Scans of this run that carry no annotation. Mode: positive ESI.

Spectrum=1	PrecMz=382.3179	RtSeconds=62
peak_mz,abundance
365.2891,9999
239.1487,951
365.2629,814
225.1305,710
341.2203,699
102.1324,669
347.2392,529
340.2159,524
71.0845,519
88.1134,489
103.1314,481
240.1474,440
239.1685,439
365.3108,362
302.0027,329
133.0603,327
133.0815,327
89.0557,268
104.0732,193
101.0615,190
329.2544,172
281.1479,159
//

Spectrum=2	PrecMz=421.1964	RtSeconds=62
peak_mz,abundance
421.1957,9999
361.1518,1348
338.9625,246
231.0203,220
256.9936,143
377.1949,130
368.3441,128
334.2184,122
305.0851,117
144.1117,107
143.1576,107
362.1710,85
362.1548,85
361.2073,85
361.2288,85
348.1143,83
143.1011,80
249.0150,70
//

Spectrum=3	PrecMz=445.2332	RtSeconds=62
peak_mz,abundance
445.2312,9999
220.9704,1044
333.0949,1041
202.9608,927
428.2068,779
59.0635,717
385.1988,616
333.1105,398
315.0859,378
363.2475,342
384.9716,308
120.0905,295
194.1106,219
301.1538,175
102.1256,170
271.2507,148
202.9745,144
396.2058,134
385.2334,132
59.0748,121
185.1180,92
385.0187,88
//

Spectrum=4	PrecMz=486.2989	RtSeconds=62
peak_mz,abundance
486.2928,9999
88.1120,1789
469.3641,1110
329.1691,1032
445.2219,831
469.2442,747
328.2008,406
469.2102,373
451.2444,330
409.3188,279
408.3257,279
71.0619,270
220.9758,256
329.2065,250
315.0848,245
119.0880,226
469.3922,224
428.3429,214
426.1723,214
413.1958,210
102.1292,209
383.1392,202
//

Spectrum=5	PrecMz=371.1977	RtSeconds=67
peak_mz,abundance
371.1983,9999
59.0621,9750
268.2611,1689
157.1069,1400
185.1369,1155
268.2715,849
221.1500,830
313.3145,756
313.3336,706
268.9752,654
353.1504,450
353.2486,450
353.2751,450
330.1386,435
318.2835,427
170.1098,416
147.0613,387
251.1590,379
203.1385,341
353.3248,300
353.3401,300
133.0657,276
//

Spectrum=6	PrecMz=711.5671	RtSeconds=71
peak_mz,abundance
313.3208,9999
711.5712,2590
313.2361,404
614.4857,367
314.3303,227
184.0715,213
172.1706,165
315.3281,119
312.3392,104
//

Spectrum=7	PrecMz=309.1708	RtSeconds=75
peak_mz,abundance
292.2576,9999
151.0965,4990
152.1012,2353
133.0643,2192
89.0597,1775
249.1119,1044
231.0954,981
291.2591,887
231.1084,850
133.0832,592
159.1160,410
90.0628,363
57.0728,328
107.0701,269
59.0653,262
134.0915,261
71.0847,260
127.0865,256
157.0990,244
105.0686,233
142.1654,233
159.0817,225
//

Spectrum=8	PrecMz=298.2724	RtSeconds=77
peak_mz,abundance
280.2644,9999
298.2750,4099
256.9620,1017
151.0283,731
239.1138,674
281.1621,554
149.0215,522
193.1075,468
250.2484,447
282.0471,427
262.2478,423
263.2274,413
150.0261,372
262.2622,366
150.0340,356
281.2169,310
196.9286,260
281.1505,233
67.0592,222
59.0619,217
177.0307,215
122.0317,192
//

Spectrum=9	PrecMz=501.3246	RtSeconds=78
peak_mz,abundance
122.0703,9999
380.2605,9818
59.0614,4324
126.0381,695
//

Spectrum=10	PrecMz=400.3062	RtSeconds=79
peak_mz,abundance
400.3102,9999
271.1535,7260
383.2806,7157
249.1158,3125
165.0903,1451
133.0655,1310
121.0644,1116
88.1129,936
209.1133,927
221.1171,709
233.1917,623
277.2219,503
341.2756,503
383.1950,473
318.1138,416
133.0875,403
89.0591,356
383.1794,355
257.1451,339
320.3271,325
233.1132,323
299.1612,314
//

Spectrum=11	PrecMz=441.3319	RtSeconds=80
peak_mz,abundance
441.3323,9999
59.0637,3208
340.2177,2226
348.7269,2165
212.1998,1857
432.8117,1767
383.2890,1478
432.8306,1178
133.0811,980
380.9562,921
423.3562,874
424.3358,778
423.3715,777
405.3400,760
381.1436,737
159.1170,714
240.2453,585
423.3078,583
89.0625,579
143.0703,565
340.2057,435
210.1875,410
//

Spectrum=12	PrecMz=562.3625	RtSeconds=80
peak_mz,abundance
482.4079,9999
465.3779,3532
545.3465,1351
452.1650,1149
545.2559,1121
395.1003,954
284.2953,954
465.3620,906
396.1099,896
271.2586,840
133.0894,712
119.0835,688
266.2822,588
545.2015,561
89.0608,396
463.9229,388
315.2896,320
231.0730,274
465.4183,259
545.3168,140
502.2050,134
457.2106,128
//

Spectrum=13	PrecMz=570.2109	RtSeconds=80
peak_mz,abundance
431.1489,9999
553.1884,865
105.0322,396
184.0733,362
227.2019,262
553.4384,104
//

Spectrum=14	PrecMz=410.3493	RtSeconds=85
peak_mz,abundance
410.3448,9999
393.3244,7240
239.1479,4768
133.0863,1241
89.0606,951
177.1122,553
349.2954,482
375.3011,361
349.1609,268
195.1224,260
123.1123,254
132.1366,254
267.1660,234
151.0961,211
268.1651,211
71.0884,193
57.0773,173
393.0994,171
253.1635,137
59.0619,110
350.1849,107
147.0995,104
//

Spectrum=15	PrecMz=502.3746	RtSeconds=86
peak_mz,abundance
502.3755,9999
485.3464,5556
359.2057,1786
361.2749,1042
291.2302,687
133.0843,418
247.2042,369
165.0896,337
177.1126,261
88.1117,247
121.0646,240
335.2571,221
89.0588,221
484.2859,218
271.1502,172
209.1146,160
500.7670,142
122.0711,141
315.1773,110
71.0860,103
147.0782,100
189.1642,84
//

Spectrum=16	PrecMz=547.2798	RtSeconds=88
peak_mz,abundance
547.2765,9999
530.3777,9737
184.0725,5889
185.0771,1464
404.2381,1423
292.2380,889
133.0865,870
59.0625,745
119.0841,739
177.1124,605
291.2342,603
403.2326,545
529.3637,504
89.0608,444
529.3391,414
336.2679,366
248.2069,335
247.2075,326
269.2121,319
209.1126,270
165.0905,237
335.2689,228
//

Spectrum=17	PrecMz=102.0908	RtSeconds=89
peak_mz,abundance
60.0473,9999
102.0929,9953
60.0834,3305
58.0673,344
59.9013,207
61.0664,186
84.0831,174
74.0964,163
72.0859,123
57.0727,101
//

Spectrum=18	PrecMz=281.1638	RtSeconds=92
peak_mz,abundance
151.0283,9999
150.0266,6542
149.0224,5590
281.1653,2966
207.0926,2055
206.0921,971
205.0887,555
122.0307,504
121.0284,337
123.0323,258
197.0940,207
198.0924,194
65.0383,182
167.1427,178
122.0389,152
138.0247,138
265.0156,128
94.0360,124
245.2169,123
93.0318,114
163.0713,100
//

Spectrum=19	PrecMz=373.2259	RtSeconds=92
peak_mz,abundance
284.2670,9999
373.2243,6089
59.0622,4778
283.2607,2821
160.1190,2223
159.1161,1843
356.1927,1153
133.0647,958
134.0687,809
310.1837,723
206.1278,589
356.1022,484
271.9463,423
145.0995,391
131.0817,372
205.1189,294
120.0845,262
355.2897,193
144.0943,164
253.2460,163
225.0451,154
356.2194,129
//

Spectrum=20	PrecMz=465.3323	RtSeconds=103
peak_mz,abundance
465.3318,9999
59.0626,2583
235.1515,273
209.0710,210
405.1697,207
315.1576,161
102.1273,110
301.1376,105
301.1523,105
315.1358,86
448.3624,77
447.3752,51
//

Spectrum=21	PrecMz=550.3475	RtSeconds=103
peak_mz,abundance
533.2905,9999
119.0839,3266
237.1606,1749
184.0727,1656
309.1293,1185
413.1973,1063
297.1295,591
133.0667,548
135.0811,523
279.1217,470
399.2093,449
175.0566,404
235.1619,270
302.3092,219
399.2296,208
279.1446,180
235.1434,138
291.1263,123
215.1319,106
//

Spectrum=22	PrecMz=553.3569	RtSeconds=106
peak_mz,abundance
553.3563,9999
432.2945,2646
122.0708,2031
126.0365,163
536.3069,88
88.1108,87
81.0455,78
493.2914,60
493.2757,60
493.2328,56
144.0485,52
//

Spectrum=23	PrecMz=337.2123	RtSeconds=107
peak_mz,abundance
59.0624,9999
337.2139,6166
151.0953,2392
320.2855,1479
152.0977,1349
89.0589,720
279.0962,456
254.1526,411
90.0644,215
301.2786,199
277.1899,127
109.1026,120
59.0890,115
//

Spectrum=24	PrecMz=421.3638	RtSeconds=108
peak_mz,abundance
421.3666,9999
59.0607,834
361.1530,499
59.0690,422
338.1432,351
321.1393,342
102.1296,290
361.1339,272
144.0882,229
249.0298,226
231.0191,218
195.1066,200
143.1164,171
171.1268,62
143.1553,57
//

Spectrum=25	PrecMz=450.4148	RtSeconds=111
peak_mz,abundance
450.4106,9999
88.1116,4960
433.1418,1266
433.2223,1152
433.2524,834
59.0620,729
307.1135,710
432.2393,432
373.3203,401
149.0192,380
309.2903,365
141.1279,247
307.1017,182
133.0986,160
60.0657,107
157.0244,87
133.0880,80
//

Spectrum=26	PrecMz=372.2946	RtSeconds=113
peak_mz,abundance
372.2925,9999
283.2604,3037
355.1034,921
355.1827,811
205.1177,640
355.2713,449
337.3063,416
115.0584,316
281.2445,293
123.1117,277
355.3054,256
59.0629,205
133.0618,192
111.1146,191
71.0888,172
355.3378,171
133.1041,157
129.0745,154
355.1289,128
327.2009,123
159.1178,114
157.1065,114
//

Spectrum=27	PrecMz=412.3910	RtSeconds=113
peak_mz,abundance
412.3906,9999
59.0618,3222
354.3381,255
335.2899,186
324.3223,183
270.2415,167
88.1069,127
352.3165,127
352.3324,127
83.0865,123
59.0843,104
100.1134,51
//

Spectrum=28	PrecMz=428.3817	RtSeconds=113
peak_mz,abundance
428.3757,9999
309.2765,2607
271.1560,1712
411.3143,1470
59.0616,1120
393.3312,815
411.1711,512
393.3550,470
294.1852,406
165.0903,386
209.1147,366
335.0832,347
151.1431,311
370.3281,243
161.1294,241
309.2986,222
411.2871,192
410.3401,192
133.0838,182
368.3845,182
146.0294,172
410.3044,128
//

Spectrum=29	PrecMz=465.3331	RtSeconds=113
peak_mz,abundance
465.3360,9999
235.1467,5883
331.1460,2885
59.0613,2186
237.1654,1570
220.1251,1411
223.1497,699
119.0858,691
281.1079,659
197.0720,592
405.1942,548
299.1160,413
222.1427,391
301.1442,371
313.1309,371
167.0611,314
313.1403,231
165.0422,225
225.0701,204
149.0533,190
448.3336,165
405.0457,156
//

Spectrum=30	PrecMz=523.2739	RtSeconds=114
peak_mz,abundance
523.2685,9999
59.0619,1329
184.0741,788
505.3509,669
394.3416,412
185.0793,211
521.6072,203
443.3176,179
104.1059,178
283.2663,95
185.0673,53
86.0952,53
//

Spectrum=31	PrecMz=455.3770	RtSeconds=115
peak_mz,abundance
240.2312,9999
455.3719,5834
431.2879,1504
212.2377,858
340.2090,507
314.2666,427
59.0632,426
183.1743,372
414.2714,350
348.7168,289
109.0976,251
437.4231,216
266.1832,168
102.0954,104
//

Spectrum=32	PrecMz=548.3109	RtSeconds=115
peak_mz,abundance
548.3137,9999
531.2763,1466
489.2388,1322
184.0738,726
119.0846,342
104.1065,339
530.3651,217
397.2033,177
263.1314,168
530.3432,121
411.1824,113
307.1183,88
466.4154,78
546.5317,69
133.0662,68
86.0983,65
449.3874,54
468.4107,53
451.3886,52
//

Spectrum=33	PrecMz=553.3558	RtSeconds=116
peak_mz,abundance
553.3565,9999
122.0715,1798
432.2928,1748
88.1122,283
126.0367,202
473.3639,202
432.2627,145
59.0627,71
81.0457,52
//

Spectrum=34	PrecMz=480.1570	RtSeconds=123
peak_mz,abundance
281.0507,9999
223.0633,7919
463.1327,6249
297.0825,5781
371.1024,4653
207.0318,3706
355.0693,3391
339.2902,2021
480.1605,2009
445.1208,1798
266.9994,1210
149.0437,1086
462.2990,743
167.0541,639
429.0886,547
341.0175,529
265.0169,501
241.0752,266
308.2980,195
73.0484,187
191.0014,149
248.9894,146
//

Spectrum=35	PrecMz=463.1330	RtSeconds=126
peak_mz,abundance
281.0508,9999
223.0621,5449
297.0818,4309
355.0681,3750
207.0338,3674
371.0999,3552
463.1349,3454
267.0006,1604
445.1259,1361
149.0452,1311
265.0197,1086
59.0634,629
429.0909,494
445.1809,412
341.0089,401
191.0069,367
342.0202,311
167.0550,287
293.1728,269
250.9662,258
380.2222,254
248.9909,240
//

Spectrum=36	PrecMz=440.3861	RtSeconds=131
peak_mz,abundance
440.3864,9999
423.3607,3645
241.1553,2876
240.1520,2236
239.1487,1554
133.0843,762
89.0583,651
279.2189,320
134.0883,267
422.3497,255
135.0874,219
179.1199,211
405.3374,204
90.0631,191
197.1286,190
423.3934,182
178.1160,180
380.0392,176
339.2316,166
59.0712,156
180.9755,152
177.1081,150
//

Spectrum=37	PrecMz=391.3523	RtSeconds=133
peak_mz,abundance
149.0223,9999
391.3535,1787
279.1592,1431
167.0336,1100
148.9911,815
59.0628,651
167.0004,644
113.1317,373
71.0850,352
261.1494,278
374.2811,242
350.1739,220
356.2803,207
57.0719,175
121.0323,164
//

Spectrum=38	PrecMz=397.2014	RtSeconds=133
peak_mz,abundance
397.1993,9999
296.1972,9003
119.0852,3650
295.1931,3650
337.2227,1684
356.2184,1237
380.2906,957
270.2278,827
197.1232,740
263.1333,727
380.3345,624
288.2383,543
195.1243,536
263.1178,519
380.3152,487
198.1269,481
133.0635,436
207.1015,430
315.1720,417
135.0779,347
171.1139,335
379.3401,332
//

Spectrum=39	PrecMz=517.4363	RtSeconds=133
peak_mz,abundance
517.4370,9999
59.0624,1495
396.2927,697
122.0720,620
461.1945,513
500.3354,498
459.2052,477
457.2534,340
499.3533,284
369.1602,275
458.2759,272
457.3334,204
239.0955,197
405.1218,192
397.2063,190
457.2112,136
396.3138,127
//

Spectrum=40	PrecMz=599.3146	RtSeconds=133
peak_mz,abundance
599.3159,9999
531.2747,5493
470.2286,1335
397.1925,1185
582.2646,923
581.5069,922
119.0863,914
558.4440,803
69.0458,605
219.1754,463
539.2811,395
321.2427,381
163.1087,326
582.2299,308
526.2979,292
263.1250,241
185.1873,173
364.1989,162
133.0702,147
133.0963,147
582.4547,103
//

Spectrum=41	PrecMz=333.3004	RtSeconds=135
peak_mz,abundance
151.0959,9999
150.0607,3146
149.0605,2985
89.0619,2857
316.1329,2239
316.2638,2153
316.1609,1292
316.1948,1292
133.0914,1285
241.2820,1128
291.1698,992
287.8893,986
273.2446,961
242.0765,754
273.0708,720
59.0626,707
250.1582,689
214.0746,638
190.0885,601
249.1446,458
207.1383,418
298.2924,251
//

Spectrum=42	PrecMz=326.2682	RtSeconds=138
peak_mz,abundance
326.2677,9999
285.1701,9228
308.2604,8730
285.2414,6210
291.1819,3100
309.2363,2661
155.0373,2010
309.2897,1420
282.2772,1356
241.1912,1254
88.1103,1232
229.1090,1222
176.1156,1071
308.2995,1063
154.0964,1002
252.2050,962
309.2524,710
308.1960,709
199.1364,570
159.1178,509
102.0917,408
285.1919,341
//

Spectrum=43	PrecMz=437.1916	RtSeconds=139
peak_mz,abundance
437.1938,9999
295.1946,9178
377.1988,8989
377.1282,2242
355.2184,1337
336.2207,940
261.0436,657
125.0020,653
396.2827,348
184.0734,342
217.0545,332
396.2442,275
420.2928,250
395.2127,232
378.1980,227
313.2089,187
396.1708,162
420.3251,133
333.2372,124
396.3004,119
86.0967,117
235.0594,116
//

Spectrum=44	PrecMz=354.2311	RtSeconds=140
peak_mz,abundance
295.1970,9999
354.2317,5392
175.1322,1596
337.3055,1582
337.2491,1372
253.1639,1280
319.2930,821
88.1108,694
95.0821,673
135.1172,668
337.2081,633
337.3318,633
336.2913,632
103.0750,583
207.1777,496
133.0978,398
123.0746,383
121.1033,379
55.0595,341
137.0948,269
337.2315,211
81.0701,207
//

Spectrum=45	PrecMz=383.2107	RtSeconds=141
peak_mz,abundance
383.2063,9999
301.1399,6325
301.2115,1426
119.0863,1341
211.0544,507
271.2090,357
365.3427,322
323.1722,303
95.0897,282
365.3167,276
147.1133,234
352.3354,181
325.2956,174
81.0721,152
323.2319,130
117.0673,104
189.1243,99
177.1292,96
159.0218,91
157.0957,90
79.0533,86
128.0627,82
//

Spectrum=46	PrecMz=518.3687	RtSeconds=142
peak_mz,abundance
483.3636,9999
381.3006,4993
441.3278,4385
279.1569,4146
313.2719,4072
501.3496,4033
159.0641,3998
371.2034,3513
458.3416,3451
469.3320,3245
325.1723,3151
219.1420,2587
245.1364,2156
399.2842,2041
381.3170,1936
501.2088,1897
441.3047,1510
59.0636,1395
227.1398,1277
469.3095,1114
311.1838,1028
355.2797,998
//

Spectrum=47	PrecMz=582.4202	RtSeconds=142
peak_mz,abundance
524.3721,9999
184.0726,622
506.3699,494
104.1053,303
461.3300,203
303.1482,103
302.1415,103
//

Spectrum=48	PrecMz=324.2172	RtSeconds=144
peak_mz,abundance
324.2192,9999
149.0221,5527
279.1585,4733
205.0838,2898
307.2724,867
289.1635,611
306.1884,539
223.1032,449
307.1609,360
307.2309,360
279.0763,343
271.2184,338
241.1516,319
237.1616,316
307.2627,315
222.1252,306
306.2748,269
282.1691,259
282.2141,259
109.1017,214
236.1367,158
86.0662,143
//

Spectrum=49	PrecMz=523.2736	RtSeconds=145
peak_mz,abundance
523.2727,9999
59.0629,1201
463.1811,327
223.1508,284
487.3458,252
403.2182,248
235.1481,227
463.1280,205
98.9965,170
487.3691,168
251.1424,121
438.1879,119
403.2013,115
331.1577,104
185.0769,103
133.0190,88
132.0100,87
220.1219,85
463.2303,61
//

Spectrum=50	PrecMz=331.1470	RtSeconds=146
peak_mz,abundance
331.1471,9999
220.1241,7030
235.1486,6390
314.1475,2345
282.2513,1929
206.0872,1376
314.2810,1301
237.1592,1138
223.1482,955
205.0985,940
98.9846,937
91.0557,769
150.0226,719
313.2821,650
281.1072,557
313.3261,548
264.2484,540
92.0611,525
219.1177,492
236.1194,376
313.1305,371
221.0851,364
//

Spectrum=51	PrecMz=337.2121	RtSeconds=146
peak_mz,abundance
59.0626,9999
337.2156,8056
279.0882,355
319.3070,241
319.2366,155
254.1553,154
277.1757,128
273.2544,128
266.2208,126
147.1145,117
//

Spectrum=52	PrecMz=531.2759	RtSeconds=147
peak_mz,abundance
531.2729,9999
119.0852,2983
410.3064,2328
122.0698,1786
397.2005,757
133.0639,701
411.1782,539
307.1207,430
235.1456,396
263.1283,304
496.3778,233
135.0759,134
237.1789,126
243.0989,114
513.2960,103
279.1160,91
473.3059,89
529.6819,84
397.2268,73
126.0373,66
91.0540,65
187.1062,62
//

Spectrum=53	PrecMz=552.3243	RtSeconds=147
peak_mz,abundance
552.3260,9999
88.1116,1927
535.3165,712
327.2089,636
235.1563,404
331.1358,400
494.3265,391
205.0794,315
534.4042,305
494.2497,293
465.2154,284
184.0692,264
59.0645,236
511.1844,199
184.0790,119
517.3442,100
492.2967,98
476.2362,96
//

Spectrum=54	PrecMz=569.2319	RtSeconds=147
peak_mz,abundance
569.2384,9999
509.3289,811
525.2103,549
450.2817,424
511.3791,361
509.1906,360
482.3320,351
464.3040,344
528.2390,275
421.2741,246
450.2907,170
341.3091,148
301.1573,139
546.3105,93
//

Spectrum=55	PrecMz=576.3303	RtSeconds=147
peak_mz,abundance
576.3346,9999
531.2797,3964
205.0870,1935
281.1631,1770
279.1649,1567
280.1649,1551
119.0850,1517
149.0249,1288
150.0269,1122
397.2074,1091
280.1528,767
531.2515,695
206.0862,561
307.1169,411
531.3022,360
397.1921,312
151.0340,288
297.1829,269
149.0347,191
207.0859,169
321.2088,140
321.2265,140
//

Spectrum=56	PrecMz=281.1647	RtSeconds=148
peak_mz,abundance
151.0273,9999
150.0255,8378
149.0232,4987
281.1654,2939
207.0907,1726
206.0905,513
123.0356,373
205.0838,291
121.0267,283
198.1270,253
122.0290,212
127.0851,203
197.1063,198
84.0819,184
221.0283,163
198.0806,154
65.0412,139
94.0381,121
160.9897,119
239.1406,109
//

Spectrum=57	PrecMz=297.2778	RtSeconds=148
peak_mz,abundance
150.0260,9999
149.0226,9521
280.1621,5253
206.0890,3383
297.2782,2023
205.0831,1722
256.2641,1500
265.2516,478
247.2499,364
149.1318,265
93.0688,262
69.0723,262
163.1437,208
122.0376,204
135.1142,197
121.0377,191
214.1502,191
121.0263,188
59.0649,184
279.2261,182
121.0980,179
57.0702,164
//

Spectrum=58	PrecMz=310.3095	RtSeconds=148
peak_mz,abundance
310.3105,9999
293.1823,4899
149.0259,1132
251.1959,1102
191.1009,1025
250.1624,880
95.0872,859
101.0582,839
81.0752,626
251.1384,588
237.1071,571
293.2482,476
265.1843,453
138.0931,436
67.0552,380
166.0976,359
149.0165,340
292.2158,317
292.2761,317
250.1780,220
131.0952,212
268.1807,152
//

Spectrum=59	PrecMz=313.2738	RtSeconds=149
peak_mz,abundance
149.0226,9999
91.0540,7636
313.2757,2573
205.0850,2458
281.2435,2457
193.0992,1197
201.1602,785
235.1465,606
205.0989,550
57.0728,403
253.2550,377
71.0841,324
59.0627,312
239.0748,306
245.2252,279
295.2031,272
97.0983,253
111.1194,250
57.0358,239
65.0393,223
81.0691,214
181.1234,213
//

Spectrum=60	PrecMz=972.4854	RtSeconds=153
peak_mz,abundance
637.3065,9999
654.3348,3950
972.4853,2871
581.2441,1787
638.3138,930
655.3385,284
525.1801,276
582.2483,117
//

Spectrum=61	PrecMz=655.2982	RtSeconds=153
peak_mz,abundance
638.3105,9999
582.2479,3154
581.2446,1398
526.1859,1089
637.3079,1006
525.1816,569
393.0887,303
337.0250,296
639.3249,279
394.0919,256
470.1241,207
636.2765,160
338.0288,155
469.1197,138
//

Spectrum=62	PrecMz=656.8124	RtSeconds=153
peak_mz,abundance
639.3149,9999
637.3076,8769
583.2510,3791
656.8121,3220
581.2440,2903
640.3173,1243
654.3347,1237
582.2457,923
527.1874,770
525.1850,675
638.3133,500
526.1866,440
648.3003,337
337.0269,283
393.0918,254
584.2540,250
469.1174,193
339.0252,172
338.0287,155
395.0948,152
394.0908,126
471.1249,125
//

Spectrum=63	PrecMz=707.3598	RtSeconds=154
peak_mz,abundance
707.3558,9999
71.0619,1306
637.3043,751
184.0707,383
656.7833,359
637.2875,303
689.2853,184
69.0450,158
429.3002,145
654.3314,134
184.0830,71
305.2368,61
//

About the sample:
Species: Homo sapiens
This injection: genotype: PPP1R3B overexpression; method: positive mode QTOF lipidomics; material: cultured hepatoma cells; medium: delipidated serum DMEM; time: 24 h; treatment: oleic acid 200 uM; strain: HuH-7 Lok
Data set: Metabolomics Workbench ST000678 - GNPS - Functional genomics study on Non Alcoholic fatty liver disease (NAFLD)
